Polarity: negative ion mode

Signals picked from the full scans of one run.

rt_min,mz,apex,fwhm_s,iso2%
17.57,655.534,6.1e0,3,-
17.58,137.890,1.6e1,4,-
17.59,182.982,1.6e1,6,-
17.59,926.248,1.5e1,3,-
17.60,339.195,2.0e1,7,-
17.60,713.503,1.7e1,4,-
17.61,813.485,8.1e0,4,-
17.61,221.801,2.9e1,5,-
17.61,132.994,9.1e0,7,-
17.62,486.295,1.4e1,6,-
17.63,473.263,2.9e1,5,-
17.63,495.338,1.7e1,6,-
17.63,127.895,1.2e1,5,-
17.63,150.887,1.1e1,4,-
17.64,368.978,1.2e1,4,-
17.64,178.842,1.1e1,8,-
17.65,727.479,1.2e1,10,-
17.65,926.215,1.2e1,5,-
17.66,813.463,1.3e1,4,-
17.66,681.514,1.0e1,5,-
17.67,696.555,1.4e1,4,-
17.67,655.493,1.4e1,7,-
17.67,724.564,1.1e1,3,-
17.67,132.925,7.7e0,7,-
17.68,198.833,1.6e1,5,-
17.69,473.251,2.3e1,11,-
17.69,871.662,1.9e1,2,-
17.69,572.434,1.8e1,5,-
17.69,160.915,1.2e1,6,-
17.70,132.898,1.3e1,5,-
17.71,263.166,2.5e1,6,-
17.72,915.643,2.5e1,5,-
17.72,929.656,1.0e1,6,-
17.72,238.841,8.2e0,3,-
17.72,368.970,7.1e0,3,-
17.72,479.347,1.8e1,5,-
17.72,222.840,1.5e1,6,-
17.73,720.461,2.0e1,4,-
17.73,711.516,1.5e1,4,-
17.74,681.510,2.5e1,4,-
